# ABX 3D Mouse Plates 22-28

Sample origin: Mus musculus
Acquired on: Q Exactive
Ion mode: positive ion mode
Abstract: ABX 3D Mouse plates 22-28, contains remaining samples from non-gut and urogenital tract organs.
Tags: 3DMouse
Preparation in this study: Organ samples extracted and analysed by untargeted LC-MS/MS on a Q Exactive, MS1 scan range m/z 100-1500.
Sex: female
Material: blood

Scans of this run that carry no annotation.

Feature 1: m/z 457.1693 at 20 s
# less abundant (15-50%)
185.0975, 310.1143, 326.1106
# abundant (>50%)
184.0900

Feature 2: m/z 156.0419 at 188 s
# low abundance (<15%)
71.0182, 74.9375, 90.9476, 112.0522, 115.9640, 130.0625, 131.9740, 132.9575
# less abundant (15-50%)
72.9373, 74.0967, 113.9634
# abundant (>50%)
156.0419

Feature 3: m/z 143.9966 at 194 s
# low abundance (<15%)
97.0074, 102.9701, 120.9807, 121.9659
# less abundant (15-50%)
120.0235
# abundant (>50%)
84.9597, 122.0190

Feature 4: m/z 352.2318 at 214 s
# low abundance (<15%)
77.8989, 90.0104, 120.9598, 170.0754, 250.1964, 293.2019
# less abundant (15-50%)
249.1934
# abundant (>50%)
292.1985, 352.2313

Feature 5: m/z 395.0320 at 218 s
# low abundance (<15%)
288.0521, 349.0292, 352.0156, 355.0440, 370.0211, 386.0484
# abundant (>50%)
367.0374, 385.0485

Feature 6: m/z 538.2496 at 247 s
# low abundance (<15%)
484.2485, 502.2611
# less abundant (15-50%)
395.2556, 413.2657
# abundant (>50%)
148.0037

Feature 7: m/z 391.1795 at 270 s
# low abundance (<15%)
56.9652, 197.0472, 221.0481, 240.0671, 247.1010, 283.1183, 355.1573, 374.1769
# less abundant (15-50%)
183.0327, 201.0436, 239.0586, 265.0748, 265.1102, 283.0850, 303.1624, 321.1726
# abundant (>50%)
373.1678, 391.1746

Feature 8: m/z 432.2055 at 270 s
# low abundance (<15%)
143.9520, 183.0333, 201.0433, 239.0578, 265.0745, 303.1603, 321.1732, 392.1812
# less abundant (15-50%)
373.1675
# abundant (>50%)
391.1789, 409.1902

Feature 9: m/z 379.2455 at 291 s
# low abundance (<15%)
82.1769, 98.3612, 111.1901, 127.6891, 172.3123
# abundant (>50%)
379.2452

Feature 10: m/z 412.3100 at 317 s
# low abundance (<15%)
60.0811, 187.9192, 347.2168
# abundant (>50%)
85.0285, 412.3062

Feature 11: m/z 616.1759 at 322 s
# low abundance (<15%)
499.1537, 558.1652
# less abundant (15-50%)
498.1493
# abundant (>50%)
557.1632, 616.1764

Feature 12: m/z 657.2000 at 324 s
# low abundance (<15%)
71.9350, 72.0808, 86.0965, 558.1700
# less abundant (15-50%)
557.1646, 617.1783
# abundant (>50%)
616.1771

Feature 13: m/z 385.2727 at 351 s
# less abundant (15-50%)
57.0339, 69.0701, 107.0852, 117.0699, 121.1009, 129.0694, 131.0853, 133.1012, 145.1009
# abundant (>50%)
67.0545, 79.0543, 81.0700, 91.0541, 93.0697, 95.0855, 105.0697, 119.0854, 385.2760

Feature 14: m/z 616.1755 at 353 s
# low abundance (<15%)
427.7062, 498.1498, 499.1544, 526.3768, 558.1658
# less abundant (15-50%)
557.1627
# abundant (>50%)
616.1763

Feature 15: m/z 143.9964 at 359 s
# low abundance (<15%)
56.9652, 62.9294, 88.0231, 97.0073, 103.9552, 120.0236, 120.9646
# less abundant (15-50%)
79.0180, 102.9702
# abundant (>50%)
84.9597, 121.9659, 122.0190

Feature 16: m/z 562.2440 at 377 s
# low abundance (<15%)
154.9413, 172.9516, 228.9781, 476.2167, 532.2353
# less abundant (15-50%)
210.9674, 457.2012
# abundant (>50%)
475.2120

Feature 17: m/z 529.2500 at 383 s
# low abundance (<15%)
67.0544, 226.9397, 234.9954, 313.2709, 438.2063
# less abundant (15-50%)
214.9889, 389.3055, 529.2502
# abundant (>50%)
198.9738, 437.2036

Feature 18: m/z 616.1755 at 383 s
# low abundance (<15%)
57.0370, 104.1069, 498.1509, 510.1950, 550.4496
# less abundant (15-50%)
557.1628
# abundant (>50%)
616.1765

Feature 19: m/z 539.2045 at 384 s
# low abundance (<15%)
57.0702, 84.9151, 88.1093, 188.9242, 196.9299, 214.9390, 252.9553, 264.9539, 348.9072, 408.4585
# less abundant (15-50%)
313.2721, 465.1669
# abundant (>50%)
226.9401, 244.9504, 300.9766

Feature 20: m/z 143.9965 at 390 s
# low abundance (<15%)
70.0127, 97.0075, 102.9701, 103.9557, 116.9715, 120.0235, 120.9648
# less abundant (15-50%)
62.9293, 79.0179, 88.0231
# abundant (>50%)
84.9597, 121.9660, 122.0191

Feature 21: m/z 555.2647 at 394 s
# low abundance (<15%)
122.1011, 129.0825, 214.9892
# less abundant (15-50%)
555.2690
# abundant (>50%)
198.9739, 463.2204

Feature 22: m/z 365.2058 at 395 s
# low abundance (<15%)
59.9774, 84.0039, 172.0465, 193.0516, 201.9872, 253.0806, 267.8294, 347.1962
# less abundant (15-50%)
62.9820
# abundant (>50%)
365.2058

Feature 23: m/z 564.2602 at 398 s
# low abundance (<15%)
98.9840, 210.9686, 228.9789, 246.9897, 292.2979, 341.3030, 390.2771
# less abundant (15-50%)
154.9409, 172.9524, 184.0732
# abundant (>50%)
477.2279

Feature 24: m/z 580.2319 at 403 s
# low abundance (<15%)
143.0701, 181.9299, 217.1071, 226.9393, 245.9446, 280.3006, 313.9701
# abundant (>50%)
227.9353, 283.9612

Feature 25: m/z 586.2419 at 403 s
# low abundance (<15%)
136.1730, 194.9334, 263.9531, 500.2154, 556.2263
# less abundant (15-50%)
176.9233, 232.9496, 250.9603
# abundant (>50%)
499.2098

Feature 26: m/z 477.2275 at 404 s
# low abundance (<15%)
192.9578, 228.9585, 246.9885, 341.2370, 403.1960, 421.2023
# less abundant (15-50%)
136.9310, 190.9618, 459.2170
# abundant (>50%)
154.9412, 172.9521, 210.9675, 228.9785, 477.2286

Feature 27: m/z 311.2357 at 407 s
# low abundance (<15%)
57.0702, 67.0547, 71.0857, 81.0697, 83.0856, 95.0851, 97.1009, 109.1009, 111.0802, 121.1010, 170.9116, 171.1162, 209.1320, 242.8205, 259.1746
# less abundant (15-50%)
69.0702, 293.2252
# abundant (>50%)
311.2331

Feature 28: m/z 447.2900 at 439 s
# less abundant (15-50%)
98.9839
# abundant (>50%)
155.0101, 183.0414

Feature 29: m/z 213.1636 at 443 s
# low abundance (<15%)
106.9334, 141.0005, 171.1174
# less abundant (15-50%)
88.0758, 131.0013, 131.9297, 167.0224
# abundant (>50%)
149.0121, 149.9402, 213.1632

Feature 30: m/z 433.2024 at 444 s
# low abundance (<15%)
55.9348, 70.9582, 72.9373, 90.9474, 169.0260, 178.9791, 357.1507, 360.1699, 415.1929
# abundant (>50%)
359.1666

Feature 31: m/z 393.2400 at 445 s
# low abundance (<15%)
195.1225, 320.1971
# less abundant (15-50%)
89.0597
# abundant (>50%)
319.1941, 337.2042

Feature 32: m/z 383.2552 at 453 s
# low abundance (<15%)
66.0152, 129.9361, 299.0155, 305.9111
# abundant (>50%)
383.2548

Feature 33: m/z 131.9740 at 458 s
# low abundance (<15%)
87.0041, 90.9476, 100.0240, 103.9552, 108.9135, 113.9637, 116.9718, 117.9591
# less abundant (15-50%)
72.9375, 89.0019, 98.0072, 115.9637
# abundant (>50%)
62.9294, 88.0042, 90.9031, 97.0093, 121.9660

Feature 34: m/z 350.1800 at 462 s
# low abundance (<15%)
78.0883, 237.0594, 305.1186, 325.1471, 328.1639, 350.1769
# abundant (>50%)
307.1352, 309.1502, 327.1618

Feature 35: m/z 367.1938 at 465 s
# low abundance (<15%)
56.9652, 71.9520, 84.9596, 98.9749, 105.0009, 123.0117, 151.0059, 169.0168, 175.0273, 187.0273, 197.0476, 209.0480, 227.0589, 237.0793, 249.0796
# abundant (>50%)
367.1941

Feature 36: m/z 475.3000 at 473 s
# low abundance (<15%)
308.1118, 341.3042, 364.1742, 419.2354
# less abundant (15-50%)
57.0703, 134.9817
# abundant (>50%)
251.0462, 307.1084, 363.1715

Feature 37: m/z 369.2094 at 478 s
# low abundance (<15%)
60.0811, 166.0017, 348.1873
# abundant (>50%)
369.2107

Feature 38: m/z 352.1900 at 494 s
# low abundance (<15%)
72.9373, 330.1796
# less abundant (15-50%)
307.1353, 309.1505, 311.1670, 327.1606, 347.1883
# abundant (>50%)
329.1766

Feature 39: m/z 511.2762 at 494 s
# low abundance (<15%)
53.9547, 58.9815, 89.0598, 108.0139, 114.8601, 171.8112, 259.3151, 267.2451, 466.2378
# less abundant (15-50%)
62.9821, 124.9372
# abundant (>50%)
170.9788, 465.2331, 511.2766

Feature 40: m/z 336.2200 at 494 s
# low abundance (<15%)
313.2401, 314.2058
# less abundant (15-50%)
295.1930, 331.2158
# abundant (>50%)
313.2042

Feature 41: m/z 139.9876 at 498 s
# low abundance (<15%)
57.9352, 98.9611, 139.9875
# less abundant (15-50%)
74.0966
# abundant (>50%)
116.9717

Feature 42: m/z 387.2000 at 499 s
# low abundance (<15%)
55.9348, 56.0168, 72.9374, 90.9475, 114.0616, 128.9627, 131.1260, 146.9859, 178.9793, 201.8889, 385.1798
# abundant (>50%)
387.1979

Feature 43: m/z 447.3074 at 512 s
# low abundance (<15%)
68.9596, 156.0239, 184.8881, 267.7519, 368.6988, 394.0781
# abundant (>50%)
447.3067

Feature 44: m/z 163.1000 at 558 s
# low abundance (<15%)
90.9476, 122.0708
# less abundant (15-50%)
72.9374, 131.9741
# abundant (>50%)
113.9635, 163.0976

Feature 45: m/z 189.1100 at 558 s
# low abundance (<15%)
89.9497, 149.0231, 172.0868
# less abundant (15-50%)
148.0868
# abundant (>50%)
189.1137

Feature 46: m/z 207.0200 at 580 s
# low abundance (<15%)
156.9908, 165.9911, 184.0013
# less abundant (15-50%)
133.9744
# abundant (>50%)
115.9639

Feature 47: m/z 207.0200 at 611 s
# low abundance (<15%)
165.1136, 165.9907, 184.0012
# less abundant (15-50%)
133.9744
# abundant (>50%)
115.9640

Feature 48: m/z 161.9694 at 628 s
# abundant (>50%)
53.1025, 54.4083, 55.6953, 56.4192, 56.8617, 76.2032, 102.2794

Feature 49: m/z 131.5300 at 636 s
# low abundance (<15%)
57.9352, 98.0070, 116.9718, 117.9593
# less abundant (15-50%)
62.9294, 89.0019, 97.0094, 115.9639, 121.9660
# abundant (>50%)
88.0042

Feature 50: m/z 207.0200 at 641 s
# low abundance (<15%)
165.9912, 184.0020
# less abundant (15-50%)
133.9746
# abundant (>50%)
115.9640

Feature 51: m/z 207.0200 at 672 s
# low abundance (<15%)
156.9902, 165.1135, 165.9910, 184.0011
# less abundant (15-50%)
133.9745
# abundant (>50%)
115.9639

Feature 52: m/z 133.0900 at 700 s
# low abundance (<15%)
50.9015, 59.9307, 79.9971, 86.8743, 90.0004, 112.9468, 114.1148, 118.9675, 120.1112
# less abundant (15-50%)
117.9595, 123.9640
# abundant (>50%)
64.9275, 89.0019, 89.0596, 98.0069

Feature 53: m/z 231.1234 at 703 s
# low abundance (<15%)
50.0134, 149.0816, 190.0955, 190.1105
# less abundant (15-50%)
148.0870, 149.0708, 189.1135
# abundant (>50%)
231.1211

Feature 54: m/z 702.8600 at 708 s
# low abundance (<15%)
184.0731, 294.9371, 362.9262
# less abundant (15-50%)
90.9765
# abundant (>50%)
158.9640, 226.9513

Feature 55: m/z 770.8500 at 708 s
# low abundance (<15%)
294.9385
# less abundant (15-50%)
90.9765, 362.9260
# abundant (>50%)
158.9639, 226.9512

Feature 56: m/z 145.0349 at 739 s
# low abundance (<15%)
62.9294, 84.9597, 97.0074, 103.9554
# less abundant (15-50%)
121.9659
# abundant (>50%)
122.0190
